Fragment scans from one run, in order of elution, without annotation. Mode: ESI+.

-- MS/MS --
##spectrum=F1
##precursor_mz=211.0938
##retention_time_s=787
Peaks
(70.0673, 100); (183.1460, 37); (86.0966, 31);
(170.0934, 31); (115.0564, 25); (138.1250, 21);
(151.0403, 15); (181.0720, 11); (81.0559, 7);
(98.0575, 4); (77.0404, 3)

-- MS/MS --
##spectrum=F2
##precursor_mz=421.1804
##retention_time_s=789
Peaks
(383.1638, 100); (401.1752, 51); (233.0758, 31);
(337.1567, 13); (215.0683, 11); (355.1689, 11);
(365.1531, 9); (231.0825, 8); (213.0683, 7);
(321.1719, 6); (319.1547, 6); (187.0706, 6);
(339.1668, 5); (195.0647, 4); (197.0547, 3);
(301.1260, 3)

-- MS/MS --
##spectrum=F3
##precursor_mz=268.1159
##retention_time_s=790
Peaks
(209.0494, 100); (153.0207, 67); (227.0601, 49);
(195.1495, 24); (137.0242, 20); (191.0365, 19);
(268.1194, 17); (189.0156, 15); (136.1114, 13);
(71.9524, 13); (165.0218, 12); (135.0133, 10);
(179.0333, 10); (119.0144, 9); (82.9807, 8);
(180.0876, 6); (195.0593, 5); (179.0433, 5);
(163.0466, 5); (161.1062, 5); (161.0336, 5);
(56.9662, 5); (72.0806, 4); (109.0293, 4);
(196.0964, 3); (180.1003, 3); (171.0323, 3)

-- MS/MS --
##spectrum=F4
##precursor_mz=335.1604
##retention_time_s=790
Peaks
(144.0999, 100); (136.0757, 45); (148.0763, 30);
(107.0499, 29); (335.1604, 29); (289.1605, 24);
(204.1372, 17); (91.0565, 17); (146.0599, 16);
(205.0960, 15); (317.1644, 14); (98.0989, 13);
(233.0829, 13); (261.1493, 11); (99.0578, 11);
(272.0958, 10); (121.0646, 10); (69.0726, 9);
(194.0826, 9); (177.0973, 8); (77.0414, 7);
(120.0788, 7); (119.0477, 7); (147.0611, 7);
(116.0676, 7); (307.1564, 7); (76.0379, 6);
(160.0680, 6)

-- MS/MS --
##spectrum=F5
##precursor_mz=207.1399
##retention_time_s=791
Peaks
(163.1174, 100); (164.1287, 72); (179.0682, 60);
(149.1031, 55); (191.0006, 46); (56.9642, 34);
(85.0261, 31); (190.9918, 31); (163.0853, 29);
(147.0440, 27); (128.0614, 13); (105.0638, 11);
(67.0535, 9)

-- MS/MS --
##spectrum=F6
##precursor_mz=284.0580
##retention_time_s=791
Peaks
(225.0208, 100); (243.0337, 29); (168.9944, 23);
(207.0117, 12); (174.9836, 11); (72.9382, 11);
(126.9842, 11); (70.9588, 8); (150.9832, 7);
(56.9442, 5); (223.0048, 5); (176.9962, 5);
(134.9912, 4); (153.0301, 4); (96.9766, 4);
(114.9505, 4); (120.9747, 4); (152.9681, 3);
(151.0299, 3); (179.0204, 3); (140.9989, 3);
(79.0576, 3); (197.0274, 3); (82.9624, 3);
(126.9467, 3); (146.9888, 3); (122.9862, 3)

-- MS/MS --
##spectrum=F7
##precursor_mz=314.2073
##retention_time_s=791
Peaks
(144.1020, 100); (70.0673, 42); (209.0539, 37);
(143.1164, 36); (86.0973, 33); (227.0555, 29);
(153.0228, 22); (191.0412, 18); (165.0231, 14);
(245.0688, 12); (227.0696, 10); (268.0926, 9);
(268.1619, 7); (204.0711, 6); (178.0838, 6);
(136.0814, 5); (119.0144, 5); (200.0779, 5);
(171.1089, 4); (165.0512, 4); (281.0469, 4)

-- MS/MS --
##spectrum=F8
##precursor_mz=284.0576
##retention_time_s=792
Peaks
(225.0177, 100); (243.0294, 35); (168.9944, 27);
(207.0131, 17); (238.1360, 17); (72.9362, 15);
(174.9818, 12); (126.9825, 11); (110.0701, 9);
(149.0601, 7); (82.9601, 7); (177.0008, 6);
(70.9612, 6); (150.9799, 6); (125.0064, 5);
(120.9686, 5); (182.0999, 5); (166.0591, 5);
(148.0856, 4); (68.9429, 4); (105.0350, 4);
(180.9941, 3); (79.0552, 3); (174.9900, 3)

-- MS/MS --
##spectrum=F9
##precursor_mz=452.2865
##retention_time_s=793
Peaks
(353.1690, 100); (115.0880, 50); (86.0981, 31);
(70.0685, 23); (434.2416, 15); (411.1555, 15);
(228.1722, 14); (295.1478, 13); (254.0929, 12);
(197.1220, 12); (151.0811, 11); (211.1433, 11);
(196.0630, 10); (287.0994, 9); (275.0780, 9);
(236.1203, 8); (132.0812, 8); (233.0768, 8);
(338.1310, 7); (307.1550, 6); (289.1367, 6);
(265.1339, 6); (248.0748, 6); (236.0303, 6);
(99.0607, 5); (213.0980, 5); (180.1048, 5);
(164.1035, 5)

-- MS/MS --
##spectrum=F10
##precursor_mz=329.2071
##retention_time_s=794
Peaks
(86.0973, 100); (184.1322, 47); (99.0430, 42);
(98.9857, 30); (166.1197, 22); (186.0936, 16);
(212.1230, 14); (230.0738, 10); (194.1166, 9);
(71.0515, 8); (69.0714, 8); (239.1148, 7);
(79.0528, 6); (167.0363, 5); (161.0876, 5);
(144.0951, 5); (132.0455, 5); (80.9728, 5);
(115.0559, 5); (118.0857, 3); (230.0867, 3)

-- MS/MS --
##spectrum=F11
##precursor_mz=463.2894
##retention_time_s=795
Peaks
(265.1523, 100); (463.2872, 81); (199.1446, 57);
(171.1460, 56); (72.0821, 51); (298.2103, 38);
(120.0806, 33); (399.1851, 18); (366.2201, 17);
(350.1685, 17); (337.0912, 16); (252.1330, 14);
(235.1012, 14); (301.1240, 11); (207.0832, 10);
(70.0677, 9); (160.1228, 8); (160.1423, 8);
(350.1949, 8); (301.0885, 8); (228.1509, 7);
(55.0577, 7); (185.1204, 6); (445.1232, 5);
(102.0546, 4); (338.1142, 4)

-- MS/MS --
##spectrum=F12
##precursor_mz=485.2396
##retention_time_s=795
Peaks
(179.0786, 100); (136.0396, 57); (86.1004, 14);
(292.1648, 14); (467.2404, 13); (197.1276, 13);
(307.1590, 10); (207.0844, 9); (338.1544, 9);
(166.0783, 9); (213.1290, 9); (207.0746, 9);
(338.1730, 8); (357.1138, 8); (342.1549, 7);
(338.2245, 7); (265.0903, 6); (351.1688, 6);
(120.0793, 5); (333.1011, 5); (239.1342, 5);
(323.1038, 5); (116.0724, 5); (292.0924, 5);
(271.1435, 5); (242.1502, 5); (225.1223, 4);
(467.2081, 4)

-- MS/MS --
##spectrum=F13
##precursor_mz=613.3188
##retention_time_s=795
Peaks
(367.1934, 100); (296.1598, 76); (480.2780, 49);
(339.2046, 26); (268.1638, 25); (247.1281, 22);
(452.2845, 14); (197.1304, 10); (480.2546, 9);
(86.0968, 8); (185.1235, 6); (225.1200, 6);
(355.1814, 6); (157.1313, 5); (595.3261, 4);
(389.1996, 3)

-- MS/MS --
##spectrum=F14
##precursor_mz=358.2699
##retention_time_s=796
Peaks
(199.1788, 100); (86.0975, 96); (227.1744, 26);
(245.1834, 13); (358.2663, 11); (312.1392, 9);
(69.0733, 8); (84.0842, 5); (228.0944, 5);
(132.1023, 4); (105.0393, 3)

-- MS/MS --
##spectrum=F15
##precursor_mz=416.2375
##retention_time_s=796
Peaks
(86.0973, 100); (253.1556, 79); (226.1557, 56);
(186.1062, 51); (122.0578, 48); (140.0669, 44);
(224.1208, 44); (263.1339, 40); (380.1810, 32);
(380.2325, 32); (168.0602, 32); (144.1078, 30);
(72.0838, 30); (231.1704, 28); (398.2410, 25);
(211.1351, 24); (55.0563, 23); (281.1467, 21);
(253.1721, 20); (214.1118, 18); (213.0908, 18);
(208.0775, 18); (207.0507, 18); (150.0487, 18);
(186.0634, 17); (370.1683, 16); (87.0968, 16);
(150.0608, 15)

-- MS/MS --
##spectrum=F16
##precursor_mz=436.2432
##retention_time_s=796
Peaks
(436.2444, 100); (72.0830, 78); (281.1461, 44);
(255.1840, 42); (182.0753, 37); (418.1485, 36);
(418.2195, 30); (86.0993, 30); (55.0590, 24);
(395.1323, 23); (377.1355, 23); (136.0780, 22);
(272.0978, 22); (156.0707, 15); (128.1038, 13);
(419.1118, 12); (178.0868, 12); (156.0857, 11);
(292.1249, 10); (128.0663, 10); (182.0888, 8);
(165.0522, 7); (149.0240, 7); (136.0704, 7);
(120.0793, 6); (235.0654, 4)

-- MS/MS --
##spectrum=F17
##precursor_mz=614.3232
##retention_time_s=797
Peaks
(614.3182, 100); (259.2017, 77); (297.1653, 51);
(367.1995, 51); (368.2018, 50); (160.1322, 43);
(356.1819, 32); (481.2856, 28); (296.1563, 25);
(596.2349, 20); (481.2558, 18); (464.2462, 17);
(339.1490, 17); (480.2876, 16); (268.1581, 15);
(197.1337, 14); (296.1740, 14); (227.0958, 14);
(213.1557, 13); (453.3006, 13); (339.1942, 11);
(480.2563, 11); (86.0970, 11); (247.1206, 10);
(596.3201, 10); (185.1662, 10); (340.2002, 8);
(422.1509, 8)

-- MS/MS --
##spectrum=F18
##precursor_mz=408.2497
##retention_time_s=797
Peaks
(408.2498, 100); (249.1654, 45); (168.1348, 24);
(295.1324, 17); (136.0711, 17); (86.1000, 14);
(136.0801, 12); (316.0962, 10); (263.1706, 9);
(390.1950, 8); (203.0645, 8); (192.0877, 8);
(96.0562, 7); (258.1318, 7); (234.0841, 7);
(96.0447, 6); (98.0631, 6); (390.2271, 6);
(164.0340, 5); (163.0864, 5); (162.0554, 5);
(263.1431, 5); (91.0572, 4); (150.0560, 3);
(186.0823, 3); (390.2068, 3); (79.0546, 3);
(277.1510, 2)

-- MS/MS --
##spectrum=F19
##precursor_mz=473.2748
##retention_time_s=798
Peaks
(360.1886, 100); (263.1374, 92); (473.2711, 73);
(211.1424, 44); (70.0672, 38); (183.1487, 30);
(86.0999, 16); (455.1577, 9); (261.0959, 8);
(126.0533, 8); (308.1987, 7); (217.1374, 6);
(455.2877, 6); (144.1104, 6); (437.1491, 6);
(197.1316, 5); (265.1615, 4); (437.2058, 4);
(120.0810, 4); (225.1149, 4); (98.0595, 4);
(130.0890, 4); (245.1328, 3); (215.1456, 3)

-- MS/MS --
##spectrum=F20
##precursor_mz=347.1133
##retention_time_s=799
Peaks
(301.1084, 100); (269.0898, 32); (271.0629, 31);
(181.0645, 28); (239.0713, 27); (226.0648, 23);
(152.0602, 22); (258.0987, 16); (211.0623, 15);
(241.0809, 14); (301.0817, 13); (155.0394, 13);
(154.0898, 13); (286.0827, 12); (273.1108, 11);
(137.0574, 11); (243.0765, 11); (165.0676, 10);
(153.0758, 10); (209.0575, 9); (172.0484, 9);
(243.0571, 9); (151.0544, 8); (241.0648, 8);
(301.1621, 8); (255.0615, 7); (186.1011, 6);
(330.1636, 6)

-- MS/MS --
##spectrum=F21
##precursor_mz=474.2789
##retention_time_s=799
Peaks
(361.1944, 100); (264.1432, 43); (211.1421, 37);
(70.0682, 32); (263.1287, 28); (360.1955, 15);
(428.1172, 15); (71.0697, 12); (356.1331, 12);
(86.0984, 12); (263.1494, 10); (184.1517, 10);
(189.0506, 9); (167.0711, 8); (246.0774, 8);
(212.1567, 7); (207.0732, 7); (206.0767, 7);
(212.1454, 6); (315.1635, 6); (132.1016, 6);
(283.1331, 5); (120.0813, 5); (216.0772, 5);
(209.0529, 5); (183.0984, 4); (438.1064, 3)

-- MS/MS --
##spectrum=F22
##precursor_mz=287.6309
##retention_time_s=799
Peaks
(252.0977, 100); (154.0096, 98); (154.0569, 98);
(70.0665, 88); (237.0636, 61); (207.0843, 57);
(269.1151, 52); (105.0662, 40); (99.0433, 39);
(242.0904, 37); (84.0403, 36); (205.0655, 34);
(185.0998, 32); (131.0025, 27); (232.1181, 24);
(84.0506, 22); (183.0544, 21); (79.0515, 21);
(173.0985, 21); (171.0990, 21); (70.0589, 20);
(138.0279, 19); (173.1078, 16); (144.0845, 14);
(245.0313, 12); (242.1129, 12); (221.0563, 12);
(219.0319, 12)

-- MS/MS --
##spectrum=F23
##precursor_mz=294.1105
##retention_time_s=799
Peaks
(294.1120, 100); (160.0774, 13); (234.0918, 11);
(206.1144, 10); (173.0800, 8); (132.0424, 7);
(130.0633, 7); (220.1340, 7); (208.1061, 6);
(107.0515, 6); (77.0372, 6); (146.0628, 5);
(79.0559, 5); (253.0835, 5); (97.0888, 4);
(196.0661, 2); (176.0624, 2); (164.0666, 2);
(121.0254, 2)

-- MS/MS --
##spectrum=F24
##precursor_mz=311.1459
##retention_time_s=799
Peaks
(311.1453, 100); (252.1562, 92); (206.1529, 46);
(248.1718, 28); (164.1057, 14); (207.0417, 12);
(150.0984, 12); (248.1842, 12); (122.1008, 12);
(206.1152, 11); (150.0857, 10); (138.0842, 9);
(178.1198, 8); (197.0702, 7); (122.0631, 7);
(293.1487, 6); (293.0919, 6); (276.1747, 6);
(131.0873, 6); (150.0535, 5); (294.1813, 4);
(182.0495, 3); (152.0455, 3); (136.1145, 3)

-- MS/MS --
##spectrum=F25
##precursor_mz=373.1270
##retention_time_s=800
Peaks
(86.0979, 100); (197.1279, 83); (132.1017, 60);
(84.0459, 27); (129.0655, 26); (269.0016, 18);
(137.0596, 15); (225.1219, 11); (250.9930, 9);
(252.9659, 8); (357.0671, 8); (69.0725, 7);
(267.0020, 7); (373.1237, 6); (283.0534, 6);
(169.1341, 5); (356.2253, 5); (356.2122, 5);
(73.0468, 4); (338.2128, 4); (268.0093, 4);
(355.0925, 4); (230.1176, 3); (187.0765, 3)

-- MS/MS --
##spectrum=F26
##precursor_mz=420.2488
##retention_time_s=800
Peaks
(277.1894, 100); (325.2077, 20); (70.0678, 7);
(96.0458, 7); (86.0988, 6); (182.1537, 6);
(97.0657, 6); (116.0731, 5); (251.0971, 5);
(209.1271, 4); (218.0962, 4); (261.1558, 3);
(305.1898, 3); (305.1768, 3)

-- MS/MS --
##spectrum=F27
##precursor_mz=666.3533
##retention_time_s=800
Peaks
(311.1469, 100); (666.3434, 29); (313.1444, 9);
(311.2137, 8); (378.2147, 6); (378.1750, 5);
(569.2783, 5); (504.1345, 4); (378.1964, 4);
(422.1829, 4); (300.1416, 3)

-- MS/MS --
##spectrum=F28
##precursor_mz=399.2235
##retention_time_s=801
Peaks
(160.1316, 100); (129.0661, 97); (86.0984, 97);
(84.0474, 95); (197.1299, 87); (240.0973, 64);
(308.1633, 54); (195.0717, 42); (382.1962, 34);
(212.1006, 31); (271.1683, 29); (381.1728, 21);
(249.0762, 18); (130.0549, 15); (225.1235, 12);
(132.1078, 11); (336.1720, 11); (69.0716, 10);
(381.1338, 10); (56.0534, 9); (223.0742, 9);
(298.0889, 9); (167.0815, 8); (256.1077, 8);
(72.0845, 7); (214.0799, 7); (353.1101, 7);
(83.0626, 7)

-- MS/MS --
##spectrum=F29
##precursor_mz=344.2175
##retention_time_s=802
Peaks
(86.0981, 100); (185.1666, 27); (72.0823, 12);
(69.0714, 12); (327.0795, 12); (213.1493, 8);
(213.1176, 5); (296.1428, 5); (213.1663, 5);
(251.0512, 5); (195.0966, 4); (193.0768, 4);
(326.1192, 4); (298.1754, 4); (185.1283, 3);
(252.1223, 3); (247.1410, 3); (231.1718, 3)

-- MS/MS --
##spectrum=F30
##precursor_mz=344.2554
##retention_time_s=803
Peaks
(86.0975, 100); (185.1630, 20); (327.0800, 11);
(69.0716, 9); (72.0824, 8); (213.1233, 7);
(213.1613, 6); (132.1017, 6); (185.1284, 6);
(245.1890, 5); (231.1718, 4); (326.0969, 4)

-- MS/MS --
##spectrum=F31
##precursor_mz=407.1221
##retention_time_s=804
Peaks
(267.0682, 100); (285.1086, 100); (285.0935, 96);
(302.0589, 95); (301.0559, 90); (301.1339, 79);
(120.0837, 77); (317.1092, 77); (361.1645, 60);
(202.0703, 58); (253.0599, 58); (247.1167, 57);
(295.0652, 55); (321.1230, 49); (317.1622, 48);
(203.0806, 45); (389.2159, 45); (237.0734, 42);
(166.0663, 41); (151.0413, 39); (141.0653, 38);
(266.1369, 37); (245.1318, 35); (167.0772, 35);
(363.1612, 35); (150.9831, 33); (72.0826, 33);
(325.1096, 33)

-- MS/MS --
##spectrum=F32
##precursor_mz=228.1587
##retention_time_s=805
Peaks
(86.0979, 100); (182.1147, 56); (128.1084, 36);
(55.0560, 29); (164.1104, 23); (73.0652, 19);
(83.0504, 15); (101.0636, 15); (121.0889, 13);
(192.1073, 8); (127.0534, 7); (110.9901, 6);
(193.0934, 6); (82.0704, 5); (80.0578, 5);
(111.0101, 5); (100.9292, 4); (68.0546, 4);
(105.0733, 3)

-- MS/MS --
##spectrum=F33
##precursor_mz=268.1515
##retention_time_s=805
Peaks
(268.1532, 100); (233.0801, 72); (222.1193, 41);
(252.1033, 25); (208.0480, 23); (196.0913, 22);
(79.0577, 21); (70.0647, 18); (204.0930, 17);
(80.0477, 14); (225.0853, 12); (222.1035, 12);
(222.1371, 12); (253.1384, 6); (222.1476, 6);
(152.0689, 5); (124.0041, 4)

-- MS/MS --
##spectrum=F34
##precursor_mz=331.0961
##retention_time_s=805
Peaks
(285.0898, 100); (150.9799, 20); (284.1927, 8);
(160.0795, 8); (84.9612, 6); (242.0392, 6);
(303.1051, 5); (98.9879, 4); (187.0938, 4);
(313.1724, 3)

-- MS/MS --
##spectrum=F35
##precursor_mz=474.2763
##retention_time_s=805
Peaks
(474.2752, 100); (361.1956, 50); (264.1339, 35);
(183.1477, 31); (70.0654, 28); (263.1423, 20);
(211.1501, 16); (184.1513, 16); (456.1454, 14);
(228.0987, 14); (86.0922, 10); (456.2021, 10);
(430.2432, 9); (148.0578, 9); (263.1671, 7);
(228.0689, 7); (226.1208, 7); (200.1227, 6);
(173.0827, 6); (361.2247, 6); (128.0631, 5);
(120.0878, 5); (210.1090, 4); (360.2054, 4);
(200.1330, 4); (184.0524, 4); (161.0625, 4);
(98.0555, 3)

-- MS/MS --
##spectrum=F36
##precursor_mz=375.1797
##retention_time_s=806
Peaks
(285.0907, 100); (167.0674, 49); (224.0807, 47);
(177.0676, 45); (357.1645, 44); (357.1138, 40);
(359.0687, 32); (325.1579, 30); (213.1022, 25);
(199.1340, 24); (86.0962, 24); (99.0475, 21);
(267.0713, 21); (222.0625, 19); (221.0584, 19);
(357.1405, 16); (329.1476, 15); (299.1107, 15);
(295.1091, 15); (268.9971, 14); (253.0880, 13);
(245.0986, 13); (227.1246, 13); (91.0532, 12);
(197.0603, 12); (177.0441, 11); (149.1154, 10);
(148.0815, 10)

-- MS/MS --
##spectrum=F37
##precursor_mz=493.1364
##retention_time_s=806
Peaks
(247.1448, 100); (331.0772, 37); (219.1541, 19);
(174.1255, 15); (120.0815, 15); (315.0451, 7);
(202.1196, 5); (72.0832, 4); (219.1365, 4);
(237.1201, 4); (270.0563, 3)

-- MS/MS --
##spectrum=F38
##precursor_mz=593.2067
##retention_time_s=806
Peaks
(301.0636, 100); (547.1902, 32); (336.1450, 25);
(355.0566, 24); (575.2359, 22); (557.2374, 22);
(347.0579, 21); (575.1912, 17); (178.0953, 12);
(309.0812, 12); (120.0853, 11); (547.1558, 11);
(242.0932, 11); (329.1297, 8); (326.9774, 8);
(221.0888, 7); (575.2690, 6); (575.1438, 6);
(575.2175, 6); (476.1471, 5); (381.0746, 5);
(277.1158, 4)

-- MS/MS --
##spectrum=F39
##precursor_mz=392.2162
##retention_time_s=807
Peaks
(392.2115, 100); (295.1590, 44); (149.0245, 18);
(249.1519, 10); (150.0251, 9); (182.0772, 9);
(180.0602, 3); (374.1331, 3); (254.1329, 2);
(244.1648, 2); (154.0829, 2); (374.2402, 2);
(330.0951, 2); (81.0374, 2); (279.1257, 2);
(154.0759, 2); (233.1264, 2); (233.1608, 2);
(95.0614, 1); (374.1897, 1)

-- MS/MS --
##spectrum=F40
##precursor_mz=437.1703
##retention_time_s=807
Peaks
(437.1721, 100); (419.1719, 18); (273.1021, 10);
(293.1021, 7); (218.0783, 7); (162.1037, 6);
(243.1093, 5); (229.0630, 5); (273.1165, 5);
(379.1313, 4); (236.0433, 4); (419.2109, 4);
(221.0887, 3); (391.1826, 3); (363.1895, 3);
(198.0976, 3); (325.0650, 3); (165.0739, 3);
(276.1299, 3); (254.1250, 3); (248.0960, 3);
(223.1046, 3); (192.1355, 2); (389.1602, 2);
(305.1426, 2); (278.1446, 2); (200.0809, 2);
(175.1262, 2)

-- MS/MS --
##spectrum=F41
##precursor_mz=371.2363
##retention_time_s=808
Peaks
(266.9993, 100); (250.9638, 52); (73.0485, 33);
(355.0733, 32); (281.0498, 28); (265.0282, 18);
(248.9912, 16); (222.9342, 10); (129.0544, 6);
(133.0135, 5); (147.0653, 5); (86.0971, 5);
(207.0316, 4); (111.0453, 4); (230.1627, 4);
(72.0819, 3); (149.0445, 3); (252.9470, 3)

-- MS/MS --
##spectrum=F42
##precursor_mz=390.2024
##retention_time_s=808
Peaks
(357.0632, 100); (120.0870, 28); (302.1498, 20);
(273.1539, 19); (246.1337, 18); (73.0521, 17);
(192.9944, 16); (267.9939, 14); (258.0994, 14);
(258.1159, 14); (252.9700, 14); (252.0954, 14);
(70.0668, 10); (147.0938, 7); (142.0828, 7);
(138.0526, 7); (169.0646, 6); (372.1790, 6);
(357.0898, 5); (327.1956, 5); (295.0885, 5);
(268.9889, 5); (268.1471, 5)

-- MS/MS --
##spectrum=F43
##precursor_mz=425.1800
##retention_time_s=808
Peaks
(361.1295, 100); (407.1876, 53); (319.1294, 47);
(282.1578, 44); (407.2303, 42); (425.1814, 38);
(293.1486, 36); (407.2686, 32); (86.0954, 24);
(237.0749, 24); (120.0797, 23); (119.0438, 23);
(351.1649, 20); (151.0421, 19); (148.0444, 19);
(285.1265, 18); (271.0935, 17); (249.1095, 17);
(333.1166, 10); (70.0700, 9); (199.1449, 7);
(165.1057, 7); (161.0580, 7)

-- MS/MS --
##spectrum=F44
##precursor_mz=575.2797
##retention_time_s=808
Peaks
(382.2083, 100); (240.0979, 62); (413.1699, 58);
(410.1919, 45); (86.0986, 30); (575.2845, 23);
(279.1694, 21); (267.1093, 21); (383.1768, 19);
(212.1021, 19); (349.1802, 18); (143.1221, 17);
(269.1301, 16); (147.0750, 16); (251.0724, 15);
(249.1329, 15); (557.3475, 15); (446.1646, 14);
(197.1207, 13); (167.0280, 12); (345.0823, 12);
(295.1552, 11); (252.0651, 10); (371.1696, 6);
(301.1338, 6); (265.0478, 5); (213.1196, 5);
(144.1010, 4)

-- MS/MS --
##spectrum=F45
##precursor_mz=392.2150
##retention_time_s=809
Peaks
(392.2166, 100); (295.1613, 48); (149.0225, 30);
(150.0233, 17); (182.0823, 4); (254.0836, 4);
(247.1800, 4); (346.1201, 4); (303.1382, 3);
(167.0328, 3); (144.1054, 3); (374.1161, 3);
(290.1338, 2); (249.1614, 2); (176.0634, 2)

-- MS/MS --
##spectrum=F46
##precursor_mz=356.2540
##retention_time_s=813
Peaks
(144.1025, 100); (86.0977, 32); (70.0666, 28);
(213.1526, 15); (185.1722, 14); (72.0828, 12);
(185.1539, 8); (338.1466, 7); (84.0426, 7);
(116.0737, 6); (200.1210, 5); (310.1813, 5);
(159.1233, 5); (252.0999, 5); (132.0991, 4);
(209.1191, 4); (69.0719, 4); (178.0812, 4);
(158.1005, 4); (151.0440, 4); (197.1283, 3);
(297.0810, 3); (257.1771, 3)

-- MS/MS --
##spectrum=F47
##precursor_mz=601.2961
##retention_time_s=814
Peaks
(601.3040, 100); (280.1328, 50); (441.2274, 33);
(526.2518, 32); (209.0920, 30); (469.2473, 26);
(583.2495, 25); (441.2535, 23); (86.0981, 18);
(469.2741, 16); (322.1721, 16); (205.0945, 16);
(294.1824, 15); (583.3005, 14); (555.2072, 14);
(120.0788, 14); (261.1640, 11); (324.1382, 11);
(308.0759, 10); (541.2645, 10); (278.1046, 10);
(233.1507, 9); (223.0763, 9); (583.3312, 7);
(84.0448, 7); (233.1739, 7); (228.1051, 7);
(183.1528, 6)

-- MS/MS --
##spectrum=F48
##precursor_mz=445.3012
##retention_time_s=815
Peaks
(173.1258, 100); (245.1852, 66); (86.0969, 60);
(201.1232, 49); (314.2037, 17); (267.1554, 10);
(128.1074, 9); (427.1677, 8); (199.1837, 8);
(132.1063, 8); (399.1484, 6); (269.1850, 6);
(137.0638, 6); (445.3056, 5); (287.1281, 5);
(69.0740, 5); (60.0472, 4); (399.1964, 4);
(250.1511, 4); (341.0125, 3); (250.1322, 3);
(87.0545, 3)

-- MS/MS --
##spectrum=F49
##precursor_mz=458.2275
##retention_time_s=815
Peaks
(458.2282, 100); (213.1238, 18); (412.1707, 15);
(136.0435, 13); (315.1872, 12); (202.1083, 9);
(311.1543, 9); (440.2290, 7); (229.0833, 7);
(136.0334, 6); (86.0983, 6); (270.1422, 5);
(249.0883, 5); (247.1388, 5); (246.1480, 5);
(234.1510, 5); (229.1207, 5); (226.1377, 5);
(222.0771, 5); (221.0771, 5); (213.0825, 5);
(440.1751, 5); (326.1970, 4); (137.0619, 4);
(295.1527, 4); (116.0730, 4); (156.0795, 3);
(128.1038, 2)

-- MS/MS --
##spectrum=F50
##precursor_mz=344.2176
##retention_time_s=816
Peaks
(86.0976, 100); (189.1172, 47); (128.1055, 31);
(276.1253, 28); (156.0964, 21); (300.1806, 15);
(115.0519, 14); (72.0821, 14); (220.1224, 13);
(189.1320, 12); (308.1217, 11); (143.0732, 10);
(241.0731, 10); (135.0922, 10); (209.0925, 9);
(203.1037, 9); (144.0858, 8); (116.0762, 7);
(226.1154, 6); (168.0794, 6); (158.0906, 5);
(153.0721, 5); (148.0350, 5); (280.1240, 4);
(69.0730, 4); (201.0514, 3)

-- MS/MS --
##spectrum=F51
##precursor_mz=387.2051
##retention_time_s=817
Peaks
(213.0801, 100); (387.2017, 64); (195.0696, 63);
(228.1358, 11); (270.1763, 7); (231.0741, 7);
(255.0982, 6); (72.0806, 6); (228.1257, 5);
(120.0776, 5); (241.1037, 4); (211.0540, 4);
(211.1108, 4); (197.1310, 4); (196.0817, 4);
(86.0983, 4)

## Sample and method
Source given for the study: vinegar
Instrument: Agilent 5977B,  TripleTOF5600
This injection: material: commercial vinegar
Data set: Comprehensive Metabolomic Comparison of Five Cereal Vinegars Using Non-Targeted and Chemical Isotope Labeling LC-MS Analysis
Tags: GC-MS, LC-MS
Repository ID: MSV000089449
